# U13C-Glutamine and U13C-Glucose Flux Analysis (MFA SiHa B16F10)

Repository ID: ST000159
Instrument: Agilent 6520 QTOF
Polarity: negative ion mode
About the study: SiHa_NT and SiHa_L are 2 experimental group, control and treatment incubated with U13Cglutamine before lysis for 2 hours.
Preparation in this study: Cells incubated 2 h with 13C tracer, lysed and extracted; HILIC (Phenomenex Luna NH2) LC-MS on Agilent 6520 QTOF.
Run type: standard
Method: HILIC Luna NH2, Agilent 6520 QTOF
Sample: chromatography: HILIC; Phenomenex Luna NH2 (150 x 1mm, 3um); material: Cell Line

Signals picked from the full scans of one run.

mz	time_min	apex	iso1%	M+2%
965.999	18.71	3.1e4	-	-
805.985	18.71	2.2e4	18	-
955.972	18.71	1.4e4	-	-
928.061	18.71	8.5e3	31	-
232.933	18.76	1.3e4	-	-
385.007	18.76	6.6e3	16	-
462.981	18.80	2.7e3	22	-
392.968	18.83	8.8e3	10	-
456.953	18.85	4.2e3	-	-
378.976	18.86	7.1e3	-	-
275.029	18.86	3.5e3	-	-
294.898	18.86	3.3e3	-	-
370.989	18.88	1.2e5	10	-
226.953	18.88	6.3e4	-	-
394.934	18.88	4.4e4	13	9
206.979	18.88	1.3e4	-	-
472.912	18.88	8.4e3	22	-
173.969	18.88	5.9e3	-	-
449.005	18.88	3.2e3	27	-
184.997	18.90	2.0e5	3	2
292.902	18.91	1.4e4	-	-
207.079	18.91	1.0e4	-	-
96.979	18.91	4.8e3	-	-
228.953	18.91	3.9e3	-	-
337.910	18.91	2.8e3	-	-
175.054	18.93	2.3e4	12	7
262.975	18.93	1.5e4	-	-
287.974	18.93	9.3e3	-	-
227.955	18.93	5.9e3	-	-
443.925	18.93	4.8e3	-	-
156.955	18.93	3.6e3	-	-
270.960	18.93	3.4e3	-	-
288.970	18.95	3.9e4	12	6
365.951	18.95	9.7e3	-	-
244.964	18.95	4.5e3	-	-
155.958	18.95	3.5e3	-	-
271.108	18.95	2.6e3	-	-
368.946	18.96	4.6e3	-	-
364.921	18.96	4.2e3	-	-
444.923	18.98	1.7e4	-	-
396.875	18.98	4.3e3	-	-
418.927	18.98	3.6e3	-	-
522.897	19.00	4.3e3	-	-
446.916	19.00	2.6e3	-	-
367.938	19.03	6.1e3	-	-
304.921	19.03	5.6e3	-	-
368.938	19.03	3.9e3	-	-
285.099	19.03	2.6e3	-	-
352.970	19.06	9.2e3	8	-
310.911	19.06	6.7e3	-	-
194.908	19.06	3.8e3	-	-
370.872	19.10	2.6e3	38	-
271.102	19.13	2.6e3	-	-
400.909	19.15	6.1e3	-	-
138.931	19.21	2.6e3	-	-
166.977	19.26	4.8e4	-	-
334.959	19.26	2.1e4	-	-
78.962	19.28	1.7e4	-	-
246.950	19.28	4.3e3	-	-
244.955	19.30	4.6e4	-	-
426.905	19.30	4.7e3	-	-
234.919	19.31	7.9e3	-	-
376.915	19.31	5.1e3	-	-
322.932	19.33	2.3e4	17	-
148.966	19.33	1.6e4	-	-
156.940	19.35	1.7e4	-	-
174.060	19.35	3.2e3	-	-
253.023	19.36	3.2e3	-	-
245.956	19.40	4.5e3	-	-
346.058	19.43	3.8e3	-	-
348.925	19.43	3.1e3	-	-
426.024	19.45	3.6e5	13	3
448.006	19.45	1.9e4	18	4
408.014	19.45	2.9e3	21	-
485.990	19.48	4.2e3	-	-
158.929	19.48	3.0e3	-	-
607.974	19.48	2.6e3	-	-
504.001	19.50	4.1e4	20	8
581.978	19.53	9.1e3	24	-
285.049	19.65	2.8e3	-	-
380.908	19.66	3.8e3	-	-
253.023	19.66	3.1e3	-	-
234.923	19.68	4.5e3	-	-
194.938	19.70	3.7e3	-	-
352.861	19.75	4.3e3	-	-
257.928	19.75	2.8e3	-	-
419.089	19.76	7.0e3	27	10
194.909	19.76	5.1e3	-	-
424.562	19.80	5.3e3	46	-
367.019	19.80	3.2e3	-	-
529.529	19.85	4.8e3	33	-
541.507	19.86	2.9e3	-	-
271.100	19.88	2.6e3	-	-
415.049	19.90	6.3e3	-	-
831.103	19.90	4.9e3	-	-
453.538	19.90	2.7e3	-	-
511.519	19.91	1.5e4	50	-
408.028	19.91	3.7e3	-	-
524.517	19.91	3.3e3	46	-
490.540	19.93	8.2e3	44	-
